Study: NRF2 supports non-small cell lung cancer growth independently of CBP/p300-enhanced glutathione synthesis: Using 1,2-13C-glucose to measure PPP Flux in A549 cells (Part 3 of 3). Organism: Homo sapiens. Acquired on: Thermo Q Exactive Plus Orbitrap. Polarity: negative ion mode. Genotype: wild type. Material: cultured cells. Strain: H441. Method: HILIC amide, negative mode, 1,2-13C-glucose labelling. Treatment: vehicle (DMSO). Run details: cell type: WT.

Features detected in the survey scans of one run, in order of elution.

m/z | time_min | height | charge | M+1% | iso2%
247.844 | 0.97 | 3.1e5 | - | - | -
393.703 | 0.97 | 3.0e5 | - | - | -
292.802 | 0.98 | 3.9e6 | 1 | 5 | -
236.879 | 0.98 | 3.0e6 | - | - | -
238.877 | 0.98 | 2.6e6 | - | - | -
240.058 | 0.98 | 2.1e6 | - | - | -
383.733 | 0.98 | 9.0e5 | - | - | -
327.810 | 0.98 | 6.2e5 | - | - | -
115.932 | 0.98 | 3.4e5 | - | - | -
428.837 | 0.98 | 1.6e6 | - | - | -
385.731 | 0.98 | 6.7e5 | - | - | -
437.803 | 0.98 | 6.5e5 | 1 | 32 | -
381.735 | 0.98 | 5.1e5 | - | - | -
91.938 | 0.98 | 3.1e5 | - | - | -
426.839 | 0.99 | 1.8e6 | - | - | -
119.975 | 0.99 | 7.3e5 | - | - | -
105.954 | 0.99 | 7.2e5 | - | - | -
96.008 | 0.99 | 5.4e5 | - | - | -
430.835 | 0.99 | 4.1e5 | - | - | -
517.770 | 0.99 | 3.9e5 | - | - | -
255.088 | 0.99 | 3.6e5 | - | - | -
329.808 | 0.99 | 3.2e5 | - | - | -
112.984 | 0.99 | 4.3e6 | - | - | -
91.029 | 0.99 | 2.0e6 | 1 | 8 | -
207.012 | 0.99 | 5.4e5 | 1 | 20 | 14
123.901 | 1.00 | 3.2e6 | - | - | -
179.055 | 1.00 | 4.4e5 | - | - | -
199.170 | 1.00 | 4.1e5 | - | - | -
116.928 | 1.00 | 3.0e6 | - | - | -
127.000 | 1.00 | 9.4e5 | - | - | -
185.027 | 1.00 | 4.8e5 | - | - | -
141.016 | 1.00 | 5.0e6 | - | - | -
138.029 | 1.00 | 4.6e5 | - | - | -
198.113 | 1.00 | 3.6e5 | - | - | -
181.991 | 1.00 | 3.4e5 | - | - | -
128.996 | 1.01 | 4.3e5 | - | - | -
121.040 | 1.01 | 4.3e5 | - | - | -
370.916 | 1.01 | 4.2e5 | - | - | -
123.901 | 1.02 | 2.8e6 | - | - | -
107.024 | 1.02 | 6.9e5 | - | - | -
